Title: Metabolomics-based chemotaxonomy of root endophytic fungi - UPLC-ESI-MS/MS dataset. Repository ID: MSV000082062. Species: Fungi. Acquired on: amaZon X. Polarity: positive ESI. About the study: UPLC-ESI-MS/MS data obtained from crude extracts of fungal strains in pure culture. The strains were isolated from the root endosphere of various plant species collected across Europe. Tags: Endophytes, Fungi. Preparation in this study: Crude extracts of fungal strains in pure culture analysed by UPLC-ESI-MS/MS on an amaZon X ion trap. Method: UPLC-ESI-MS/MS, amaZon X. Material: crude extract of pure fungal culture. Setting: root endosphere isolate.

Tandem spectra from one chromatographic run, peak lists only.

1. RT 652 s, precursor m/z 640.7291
pic 186.0590 / 6, pic 196.0906 / 100, pic 197.1623 / 13, pic 210.1254 / 4, pic 214.1077 / 57, pic 215.1405 / 9, pic 268.1517 / 3, pic 314.1476 / 6, pic 413.1972 / 2, pic 427.2354 / 28, pic 428.2608 / 6, pic 445.1488 / 5, pic 527.2174 / 42, pic 528.2284 / 17, pic 612.2883 / 19, pic 613.2748 / 4, pic 622.3013 / 4

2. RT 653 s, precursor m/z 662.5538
pic 218.1144 / 14, pic 236.1036 / 4, pic 336.1343 / 100, pic 337.1320 / 17, pic 338.1242 / 3, pic 350.2350 / 3, pic 354.1661 / 13, pic 449.2432 / 29, pic 450.2332 / 6, pic 451.2075 / 2, pic 535.2167 / 2, pic 549.2305 / 98, pic 550.2484 / 21, pic 551.2178 / 3

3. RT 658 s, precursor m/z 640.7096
pic 186.0963 / 8, pic 196.1426 / 100, pic 197.1139 / 9, pic 214.0944 / 46, pic 215.0594 / 4, pic 314.1355 / 6, pic 414.2052 / 3, pic 427.2247 / 30, pic 428.2166 / 5, pic 444.8874 / 2, pic 527.2716 / 41, pic 528.2861 / 15, pic 529.2755 / 2, pic 612.2877 / 14, pic 613.2987 / 5

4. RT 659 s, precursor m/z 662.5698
pic 218.1195 / 13, pic 236.0957 / 3, pic 336.1438 / 91, pic 337.1277 / 21, pic 338.1045 / 3, pic 354.1819 / 7, pic 449.2415 / 33, pic 450.2506 / 9, pic 467.2589 / 3, pic 549.2505 / 100, pic 550.2445 / 21, pic 551.2637 / 4

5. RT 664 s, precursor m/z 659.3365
pic 214.1092 / 3, pic 215.1044 / 3, pic 232.1062 / 9, pic 283.0815 / 3, pic 301.0831 / 3, pic 303.2927 / 11, pic 341.2595 / 2, pic 359.2102 / 5, pic 377.2874 / 4, pic 428.3156 / 8, pic 495.3404 / 4, pic 513.3201 / 6, pic 514.4141 / 3, pic 624.2770 / 4, pic 640.3275 / 100, pic 641.3262 / 51, pic 642.3209 / 34, pic 643.3142 / 14

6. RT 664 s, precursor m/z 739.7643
pic 467.8964 / 19, pic 481.1468 / 43, pic 509.6206 / 8, pic 527.3033 / 54, pic 624.6171 / 8, pic 640.4233 / 100, pic 640.8146 / 28, pic 641.2125 / 47, pic 668.5222 / 16, pic 679.0535 / 22, pic 737.5518 / 9

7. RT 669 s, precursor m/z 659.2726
pic 303.2332 / 3, pic 640.3310 / 100, pic 641.2816 / 43, pic 642.3089 / 16, pic 643.3499 / 2

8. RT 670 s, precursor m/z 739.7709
pic 246.0745 / 35, pic 348.1471 / 97, pic 421.7689 / 75, pic 465.1979 / 4, pic 470.2451 / 95, pic 481.0844 / 67, pic 483.4604 / 40, pic 497.0548 / 11, pic 499.2349 / 100, pic 509.1763 / 13, pic 529.8051 / 40, pic 545.0261 / 15, pic 558.0920 / 41, pic 569.9335 / 39, pic 594.2339 / 36, pic 596.2675 / 7, pic 640.0630 / 68, pic 640.2392 / 48, pic 640.4534 / 43, pic 675.1424 / 8, pic 693.9909 / 44, pic 702.4229 / 5, pic 703.3340 / 45, pic 737.3367 / 20

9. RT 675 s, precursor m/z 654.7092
pic 186.1163 / 11, pic 187.0959 / 2, pic 196.1127 / 80, pic 197.1285 / 5, pic 199.9346 / 3, pic 210.1006 / 100, pic 211.1869 / 9, pic 214.1072 / 53, pic 215.0548 / 4, pic 228.1049 / 33, pic 229.0484 / 4, pic 282.1242 / 3, pic 314.2020 / 3, pic 328.1577 / 5, pic 413.2469 / 3, pic 427.2204 / 19, pic 428.2249 / 6, pic 441.2339 / 33, pic 442.3044 / 5, pic 445.2612 / 3, pic 458.7667 / 4, pic 526.2682 / 3, pic 527.1900 / 17, pic 528.2831 / 7, pic 541.2878 / 49, pic 542.3119 / 17, pic 626.3151 / 22, pic 627.2812 / 3

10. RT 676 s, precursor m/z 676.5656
pic 218.0853 / 11, pic 232.1127 / 6, pic 233.1038 / 2, pic 308.1118 / 2, pic 336.1377 / 99, pic 337.1425 / 10, pic 350.1642 / 54, pic 351.1695 / 8, pic 354.1361 / 7, pic 368.1532 / 4, pic 369.1024 / 2, pic 449.2297 / 13, pic 450.2595 / 4, pic 463.2808 / 33, pic 464.2688 / 9, pic 465.2401 / 3, pic 549.2388 / 41, pic 550.2119 / 7, pic 551.3242 / 2, pic 563.2479 / 100, pic 564.2668 / 18, pic 565.2448 / 3

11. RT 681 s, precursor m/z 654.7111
pic 186.1238 / 5, pic 196.1061 / 77, pic 197.1266 / 10, pic 200.0776 / 6, pic 210.1320 / 100, pic 211.1107 / 10, pic 214.1194 / 46, pic 215.1421 / 4, pic 228.1112 / 28, pic 314.1812 / 6, pic 328.2407 / 3, pic 399.0856 / 2, pic 413.2451 / 3, pic 414.2617 / 2, pic 418.0565 / 2, pic 427.1993 / 19, pic 428.2271 / 3, pic 441.2461 / 30, pic 442.3031 / 9, pic 445.1476 / 4, pic 527.2677 / 26, pic 528.3080 / 9, pic 541.2495 / 38, pic 542.2626 / 13, pic 543.2797 / 2, pic 626.3078 / 16, pic 627.3247 / 4

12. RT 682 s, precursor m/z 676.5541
pic 218.1010 / 14, pic 232.1067 / 7, pic 233.1184 / 2, pic 236.0625 / 2, pic 303.2632 / 2, pic 336.1634 / 93, pic 337.1708 / 15, pic 338.1916 / 2, pic 350.1391 / 47, pic 351.1259 / 12, pic 354.1462 / 12, pic 368.1923 / 7, pic 449.1703 / 14, pic 450.2869 / 2, pic 463.2526 / 26, pic 464.2455 / 5, pic 549.2643 / 39, pic 550.2888 / 8, pic 563.2858 / 100, pic 564.2138 / 17, pic 565.2847 / 2

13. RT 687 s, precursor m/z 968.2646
pic 427.2835 / 4, pic 441.2342 / 6, pic 527.2559 / 10, pic 541.2825 / 12, pic 542.2949 / 3, pic 626.2870 / 3, pic 653.6189 / 3, pic 654.3205 / 100, pic 655.3273 / 29

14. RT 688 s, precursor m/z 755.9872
pic 210.2093 / 28, pic 237.0845 / 31, pic 371.1163 / 45, pic 433.2720 / 15, pic 478.9790 / 26, pic 487.2101 / 34, pic 496.0845 / 52, pic 498.2719 / 17, pic 498.9904 / 5, pic 500.1782 / 14, pic 513.0771 / 100, pic 520.9593 / 64, pic 521.4386 / 12, pic 534.9282 / 26, pic 537.5845 / 27, pic 573.9600 / 34, pic 574.2852 / 7, pic 575.2145 / 36, pic 608.1159 / 10, pic 608.4010 / 19, pic 654.2886 / 74, pic 655.2156 / 91, pic 675.3464 / 27, pic 683.3390 / 81, pic 711.2723 / 29

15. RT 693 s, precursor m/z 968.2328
pic 427.1825 / 2, pic 428.2753 / 2, pic 441.2639 / 5, pic 527.2625 / 7, pic 541.2961 / 10, pic 542.3488 / 3, pic 626.3013 / 5, pic 654.3461 / 100, pic 655.2958 / 28

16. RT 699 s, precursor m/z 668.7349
pic 196.1036 / 36, pic 197.1099 / 4, pic 200.0974 / 6, pic 210.1089 / 100, pic 211.0929 / 14, pic 214.1322 / 21, pic 228.1101 / 43, pic 229.1271 / 6, pic 328.0933 / 4, pic 328.2618 / 2, pic 329.1013 / 3, pic 413.1714 / 3, pic 441.2712 / 18, pic 442.2878 / 7, pic 455.2837 / 12, pic 456.2921 / 3, pic 459.1859 / 5, pic 540.3778 / 2, pic 541.2913 / 25, pic 542.2393 / 4, pic 555.2783 / 18, pic 556.3516 / 7, pic 640.3815 / 16, pic 641.3035 / 2

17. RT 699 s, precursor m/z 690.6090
pic 218.0744 / 9, pic 219.0921 / 2, pic 232.0857 / 18, pic 250.0850 / 5, pic 336.1595 / 43, pic 337.1078 / 11, pic 350.1561 / 94, pic 351.1043 / 16, pic 352.1960 / 3, pic 354.1647 / 3, pic 368.1935 / 11, pic 463.2342 / 30, pic 464.1870 / 3, pic 477.3304 / 9, pic 478.2210 / 6, pic 481.2396 / 3, pic 563.2775 / 100, pic 564.3423 / 16, pic 565.2557 / 3, pic 577.2853 / 61, pic 578.2657 / 12, pic 579.2381 / 2, pic 671.5131 / 2

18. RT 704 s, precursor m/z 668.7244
pic 186.1614 / 3, pic 196.1108 / 22, pic 200.1256 / 5, pic 210.1541 / 100, pic 211.1200 / 14, pic 214.1144 / 18, pic 228.1172 / 33, pic 229.1620 / 4, pic 314.1467 / 4, pic 328.1390 / 5, pic 413.0362 / 2, pic 414.1812 / 4, pic 441.2451 / 18, pic 442.2865 / 5, pic 455.2761 / 8, pic 456.3009 / 3, pic 458.9128 / 2, pic 459.2862 / 2, pic 541.2748 / 34, pic 542.3328 / 7, pic 555.3223 / 13, pic 556.3065 / 6, pic 640.2862 / 10

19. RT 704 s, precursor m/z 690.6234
pic 210.1052 / 2, pic 218.0536 / 6, pic 232.1056 / 19, pic 250.1344 / 2, pic 336.1510 / 42, pic 337.1557 / 10, pic 350.1704 / 100, pic 351.1738 / 24, pic 352.1749 / 3, pic 354.1084 / 6, pic 368.2085 / 13, pic 369.1557 / 3, pic 463.2515 / 32, pic 464.1352 / 3, pic 477.2809 / 11, pic 478.3577 / 2, pic 481.2300 / 2, pic 563.2765 / 99, pic 564.2654 / 18, pic 565.2869 / 4, pic 577.2565 / 53, pic 578.2445 / 13

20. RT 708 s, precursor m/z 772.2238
pic 267.1371 / 3, pic 280.2718 / 49, pic 399.2076 / 11, pic 400.3227 / 17, pic 403.2085 / 12, pic 499.2104 / 79, pic 511.1217 / 57, pic 515.2275 / 99, pic 516.1141 / 10, pic 557.9888 / 13, pic 632.2366 / 9, pic 654.2419 / 57, pic 668.1163 / 15, pic 668.3387 / 31, pic 673.0557 / 59, pic 688.9600 / 24, pic 690.2730 / 15, pic 690.4768 / 100, pic 691.4965 / 44, pic 699.3967 / 54, pic 725.2094 / 52, pic 726.3019 / 12

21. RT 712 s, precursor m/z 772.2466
pic 374.2947 / 39, pic 383.0219 / 26, pic 390.4593 / 32, pic 418.4906 / 25, pic 419.2068 / 45, pic 433.9593 / 22, pic 497.1969 / 77, pic 499.2419 / 49, pic 511.1470 / 27, pic 553.6111 / 4, pic 557.2719 / 44, pic 573.2092 / 71, pic 655.3979 / 15, pic 668.1161 / 31, pic 668.3834 / 53, pic 670.4632 / 26, pic 672.3036 / 16, pic 686.8656 / 100, pic 690.2847 / 66, pic 690.4932 / 90, pic 697.9897 / 8, pic 700.4286 / 51

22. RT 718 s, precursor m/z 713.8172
pic 210.1412 / 18, pic 214.1052 / 3, pic 228.1389 / 6, pic 441.2441 / 3, pic 541.2441 / 3, pic 640.3450 / 2, pic 668.3405 / 100, pic 669.2918 / 29, pic 670.2464 / 3

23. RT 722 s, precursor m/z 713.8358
pic 210.1317 / 16, pic 228.1046 / 5, pic 441.1924 / 6, pic 541.2061 / 5, pic 640.3179 / 3, pic 668.3582 / 100, pic 669.3074 / 27, pic 670.3544 / 5

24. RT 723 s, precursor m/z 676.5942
pic 196.0003 / 3, pic 210.0896 / 3, pic 218.1140 / 16, pic 219.0777 / 3, pic 232.1809 / 4, pic 236.1196 / 3, pic 336.1541 / 94, pic 337.1315 / 14, pic 350.1491 / 42, pic 351.1970 / 15, pic 354.1765 / 12, pic 368.1924 / 5, pic 449.1548 / 12, pic 450.2673 / 4, pic 463.2336 / 34, pic 464.2248 / 4, pic 481.2207 / 3, pic 547.2549 / 2, pic 549.2394 / 39, pic 550.2419 / 10, pic 551.2455 / 3, pic 561.4193 / 3, pic 563.2668 / 100, pic 564.2516 / 17, pic 565.2463 / 4, pic 668.3680 / 44, pic 669.3016 / 9, pic 670.3347 / 2

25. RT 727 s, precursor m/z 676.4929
pic 196.1103 / 2, pic 218.0750 / 12, pic 232.1054 / 6, pic 236.1047 / 4, pic 250.1646 / 2, pic 320.2636 / 2, pic 334.2375 / 2, pic 336.1546 / 86, pic 337.1816 / 20, pic 350.1796 / 47, pic 351.1938 / 9, pic 354.1484 / 8, pic 368.1517 / 8, pic 369.1353 / 3, pic 449.2306 / 18, pic 450.2478 / 5, pic 463.2715 / 32, pic 464.2827 / 5, pic 481.2745 / 3, pic 547.3423 / 4, pic 549.2719 / 49, pic 550.2648 / 7, pic 563.3039 / 100, pic 564.2734 / 25, pic 565.3044 / 5, pic 667.4084 / 2, pic 668.3219 / 52, pic 669.3436 / 12

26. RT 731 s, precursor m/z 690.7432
pic 218.0899 / 7, pic 232.1434 / 18, pic 250.0999 / 4, pic 336.1700 / 49, pic 337.1477 / 9, pic 350.1646 / 90, pic 351.1410 / 18, pic 352.1140 / 3, pic 354.1729 / 4, pic 364.2386 / 3, pic 368.2205 / 8, pic 463.2476 / 29, pic 464.1572 / 4, pic 477.2525 / 24, pic 478.2114 / 2, pic 563.2820 / 100, pic 564.2950 / 24, pic 565.1887 / 4, pic 577.2900 / 49, pic 578.3195 / 10, pic 579.2289 / 3, pic 646.4222 / 3

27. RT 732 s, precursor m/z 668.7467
pic 185.9856 / 2, pic 196.1608 / 16, pic 197.0524 / 5, pic 200.0850 / 2, pic 210.1302 / 100, pic 211.1710 / 12, pic 214.1226 / 11, pic 215.1315 / 3, pic 228.1407 / 38, pic 229.1322 / 9, pic 314.2026 / 2, pic 328.0025 / 2, pic 441.2176 / 15, pic 442.2281 / 3, pic 455.2177 / 10, pic 541.2394 / 25, pic 542.2634 / 10, pic 555.2842 / 12, pic 640.3641 / 14

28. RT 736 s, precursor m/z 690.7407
pic 210.1035 / 4, pic 218.1101 / 7, pic 232.0645 / 17, pic 233.1420 / 3, pic 250.0552 / 3, pic 336.1702 / 50, pic 337.1558 / 5, pic 350.1660 / 84, pic 351.1768 / 20, pic 352.1943 / 7, pic 354.1601 / 8, pic 364.2339 / 3, pic 368.2279 / 10, pic 369.1997 / 2, pic 463.2811 / 28, pic 464.2786 / 5, pic 477.2325 / 17, pic 478.3320 / 3, pic 563.2452 / 100, pic 564.2527 / 23, pic 565.2759 / 3, pic 576.4206 / 2, pic 577.2986 / 59, pic 578.2570 / 17, pic 579.2126 / 3

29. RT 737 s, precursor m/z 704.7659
pic 232.0607 / 9, pic 233.1063 / 2, pic 250.1607 / 5, pic 350.1701 / 100, pic 351.1617 / 16, pic 352.1658 / 3, pic 368.1718 / 9, pic 477.2700 / 28, pic 478.2575 / 8, pic 577.2775 / 93, pic 578.2555 / 17, pic 579.3245 / 3

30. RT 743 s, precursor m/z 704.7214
pic 210.1564 / 2, pic 232.1152 / 17, pic 233.1827 / 3, pic 250.0484 / 2, pic 350.1693 / 100, pic 351.1565 / 17, pic 368.1738 / 11, pic 369.1601 / 3, pic 477.2468 / 26, pic 478.2411 / 4, pic 495.2889 / 3, pic 577.2692 / 89, pic 578.2314 / 21, pic 579.2225 / 2

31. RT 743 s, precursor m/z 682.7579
pic 200.1805 / 4, pic 210.1338 / 100, pic 211.1133 / 15, pic 228.0885 / 33, pic 328.1626 / 6, pic 455.3010 / 19, pic 456.2939 / 6, pic 555.3079 / 27, pic 556.2443 / 9, pic 654.3839 / 5

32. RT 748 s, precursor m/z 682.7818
pic 200.1293 / 7, pic 210.1097 / 100, pic 211.1449 / 11, pic 224.1454 / 2, pic 228.1086 / 40, pic 229.0481 / 3, pic 328.1859 / 5, pic 455.2577 / 22, pic 456.2347 / 4, pic 473.1518 / 4, pic 555.2656 / 39, pic 556.2382 / 12, pic 654.3637 / 10

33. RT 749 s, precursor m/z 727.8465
pic 210.1615 / 23, pic 211.1982 / 4, pic 228.1199 / 8, pic 455.2481 / 4, pic 473.2469 / 4, pic 555.2878 / 6, pic 556.1808 / 2, pic 654.3481 / 2, pic 682.3951 / 100, pic 683.3420 / 28, pic 684.3481 / 5

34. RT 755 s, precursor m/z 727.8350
pic 210.1078 / 19, pic 211.1264 / 4, pic 228.0991 / 9, pic 455.2549 / 7, pic 555.2278 / 7, pic 556.2961 / 3, pic 654.4153 / 3, pic 681.8264 / 3, pic 682.3647 / 100, pic 683.3570 / 29, pic 684.3924 / 3

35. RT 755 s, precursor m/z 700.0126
pic 210.1333 / 2, pic 654.3708 / 3, pic 681.7100 / 3, pic 682.3652 / 100, pic 683.3264 / 37, pic 684.3079 / 5

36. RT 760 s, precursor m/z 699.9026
pic 210.1198 / 3, pic 654.4020 / 8, pic 682.3894 / 100, pic 683.3517 / 43

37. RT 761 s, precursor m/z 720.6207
pic 248.0802 / 2, pic 366.1403 / 62, pic 367.1424 / 17, pic 368.0626 / 9, pic 379.9930 / 2, pic 493.1985 / 51, pic 494.2968 / 12, pic 495.2364 / 7, pic 511.1785 / 3, pic 563.2463 / 3, pic 593.2048 / 100, pic 594.2462 / 20, pic 595.0858 / 3, pic 595.2808 / 2, pic 606.2537 / 3, pic 607.2911 / 3, pic 675.2350 / 2, pic 685.1583 / 5

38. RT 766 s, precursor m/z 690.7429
pic 210.1120 / 6, pic 218.1138 / 9, pic 232.1273 / 15, pic 250.0960 / 8, pic 336.1446 / 59, pic 337.1847 / 10, pic 350.1455 / 94, pic 351.1515 / 14, pic 352.1469 / 5, pic 354.1265 / 7, pic 368.1398 / 12, pic 369.1697 / 3, pic 463.2634 / 27, pic 464.1825 / 5, pic 477.2279 / 17, pic 478.2850 / 5, pic 480.3248 / 2, pic 563.2583 / 100, pic 564.2648 / 17, pic 565.2885 / 3, pic 577.2622 / 50, pic 578.2903 / 14, pic 579.2527 / 5, pic 646.4459 / 2, pic 682.2972 / 21, pic 683.1143 / 3, pic 683.3929 / 5

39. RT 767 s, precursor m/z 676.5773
pic 218.1137 / 15, pic 232.1038 / 12, pic 250.1096 / 3, pic 336.1690 / 76, pic 337.1681 / 19, pic 350.1270 / 49, pic 351.1436 / 11, pic 354.2329 / 7, pic 368.1064 / 3, pic 449.2262 / 25, pic 450.2228 / 4, pic 463.2274 / 22, pic 464.1854 / 4, pic 481.2215 / 2, pic 549.2438 / 48, pic 550.1832 / 13, pic 550.2935 / 3, pic 551.2026 / 3, pic 563.2328 / 100, pic 564.1908 / 23, pic 565.2380 / 9

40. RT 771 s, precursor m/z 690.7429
pic 210.1642 / 4, pic 211.1479 / 3, pic 218.0791 / 5, pic 232.0907 / 10, pic 250.1485 / 3, pic 336.1526 / 58, pic 337.1538 / 9, pic 350.1735 / 97, pic 351.1639 / 20, pic 352.1390 / 4, pic 354.1507 / 6, pic 368.1848 / 10, pic 463.2761 / 26, pic 464.2639 / 7, pic 477.2648 / 15, pic 478.2025 / 3, pic 563.2810 / 100, pic 564.2797 / 22, pic 565.2409 / 5, pic 576.3052 / 3, pic 577.2758 / 46, pic 578.3044 / 13, pic 682.3784 / 19, pic 683.3243 / 6, pic 688.3438 / 3

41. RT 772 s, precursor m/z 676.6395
pic 218.1328 / 14, pic 219.0362 / 3, pic 232.1071 / 10, pic 233.1052 / 3, pic 236.0951 / 4, pic 336.1436 / 95, pic 337.1629 / 19, pic 338.2075 / 3, pic 350.1677 / 49, pic 351.1436 / 12, pic 352.1260 / 3, pic 354.1342 / 10, pic 368.1379 / 9, pic 449.1795 / 13, pic 450.2568 / 5, pic 463.2345 / 30, pic 464.2856 / 7, pic 465.2134 / 4, pic 481.2365 / 2, pic 549.2702 / 48, pic 550.2484 / 15, pic 563.2653 / 100, pic 564.3014 / 27, pic 565.3300 / 5, pic 668.2714 / 4

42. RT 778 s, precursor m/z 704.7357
pic 232.0856 / 17, pic 233.0914 / 3, pic 250.0917 / 3, pic 350.1702 / 100, pic 351.1896 / 18, pic 368.1759 / 15, pic 369.1619 / 2, pic 477.2401 / 28, pic 478.2043 / 8, pic 577.2816 / 88, pic 578.3012 / 29, pic 579.2444 / 4, pic 602.2972 / 2

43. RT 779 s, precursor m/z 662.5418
pic 196.0749 / 4, pic 218.0621 / 12, pic 236.0739 / 3, pic 336.1493 / 95, pic 337.1324 / 21, pic 354.1783 / 11, pic 449.2540 / 30, pic 450.2015 / 4, pic 467.2666 / 2, pic 549.2550 / 100, pic 550.2439 / 25, pic 551.2416 / 2, pic 563.2970 / 2, pic 645.4026 / 2

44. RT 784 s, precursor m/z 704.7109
pic 210.0786 / 3, pic 232.1298 / 17, pic 250.1161 / 4, pic 350.1392 / 91, pic 351.1677 / 17, pic 352.1213 / 5, pic 368.2188 / 10, pic 369.1298 / 3, pic 477.2393 / 27, pic 478.2401 / 9, pic 577.2941 / 100, pic 578.2561 / 26, pic 579.2910 / 3

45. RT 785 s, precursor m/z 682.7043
pic 200.1520 / 2, pic 210.1386 / 100, pic 211.1214 / 9, pic 228.0984 / 28, pic 229.1541 / 4, pic 328.1474 / 3, pic 455.2604 / 14, pic 456.3034 / 3, pic 472.7418 / 2, pic 473.2443 / 3, pic 555.2796 / 29, pic 556.2417 / 7, pic 599.2645 / 3, pic 654.3179 / 7, pic 655.3256 / 3, pic 662.4177 / 2, pic 665.3152 / 10, pic 666.4712 / 2, pic 676.3160 / 18, pic 677.3512 / 40, pic 678.3301 / 14, pic 679.3445 / 3

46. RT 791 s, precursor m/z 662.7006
pic 196.1177 / 2, pic 218.0782 / 15, pic 236.1404 / 6, pic 336.1632 / 98, pic 337.1718 / 17, pic 338.1530 / 4, pic 354.1494 / 11, pic 449.2165 / 33, pic 450.2260 / 7, pic 467.2278 / 3, pic 549.2177 / 100, pic 550.2668 / 31, pic 551.2452 / 5, pic 644.4133 / 2, pic 654.3105 / 3

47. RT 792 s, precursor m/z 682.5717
pic 200.0854 / 5, pic 210.1305 / 100, pic 211.1925 / 8, pic 228.1090 / 30, pic 229.1737 / 4, pic 328.1137 / 3, pic 405.3114 / 3, pic 453.4107 / 6, pic 455.2537 / 21, pic 456.2443 / 3, pic 472.3999 / 4, pic 555.2746 / 37, pic 556.2482 / 13, pic 599.2457 / 8, pic 619.4573 / 2, pic 646.2940 / 2, pic 654.3348 / 11, pic 655.2834 / 3, pic 664.3029 / 4, pic 664.7023 / 2, pic 665.2959 / 9, pic 666.2237 / 3

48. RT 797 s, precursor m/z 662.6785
pic 218.1061 / 10, pic 219.1241 / 2, pic 236.0919 / 2, pic 322.1401 / 2, pic 336.1536 / 78, pic 337.1468 / 20, pic 338.1632 / 3, pic 354.1677 / 12, pic 435.2313 / 2, pic 449.2145 / 33, pic 450.2056 / 4, pic 467.2171 / 2, pic 549.2505 / 100, pic 550.2527 / 25, pic 551.2334 / 6, pic 654.3099 / 3

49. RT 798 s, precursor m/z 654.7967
pic 186.1367 / 6, pic 196.1093 / 67, pic 197.1195 / 8, pic 200.2088 / 4, pic 210.1063 / 100, pic 211.1391 / 8, pic 214.0949 / 51, pic 215.0910 / 3, pic 228.1040 / 25, pic 314.1246 / 8, pic 427.1971 / 16, pic 428.3037 / 3, pic 441.2650 / 27, pic 442.1893 / 4, pic 445.2716 / 3, pic 459.1258 / 3, pic 527.2444 / 21, pic 528.2461 / 10, pic 535.3239 / 6, pic 540.7619 / 3, pic 541.2401 / 32, pic 542.3066 / 11, pic 543.1820 / 3, pic 626.3295 / 15, pic 634.5196 / 10, pic 635.2678 / 4, pic 636.4496 / 9, pic 637.6129 / 5

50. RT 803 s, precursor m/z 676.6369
pic 218.0725 / 8, pic 232.1026 / 6, pic 250.1310 / 3, pic 336.1275 / 89, pic 337.1819 / 18, pic 338.2356 / 3, pic 350.1534 / 43, pic 351.1299 / 9, pic 354.1212 / 7, pic 368.1971 / 6, pic 449.2157 / 17, pic 450.2946 / 3, pic 463.2528 / 28, pic 464.2320 / 5, pic 481.2234 / 3, pic 549.2484 / 39, pic 550.2117 / 4, pic 563.2625 / 100, pic 564.2831 / 21, pic 565.2769 / 4, pic 576.3052 / 3

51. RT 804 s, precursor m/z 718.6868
pic 232.0911 / 9, pic 246.1231 / 9, pic 250.1493 / 3, pic 264.0310 / 2, pic 336.1854 / 2, pic 350.1518 / 28, pic 351.1656 / 9, pic 364.1985 / 75, pic 365.1925 / 18, pic 366.1788 / 3, pic 368.1981 / 5, pic 382.2489 / 7, pic 477.2468 / 8, pic 478.2119 / 2, pic 491.2707 / 21, pic 492.3018 / 4, pic 591.2797 / 100, pic 592.2695 / 20, pic 593.3580 / 3, pic 604.2365 / 2
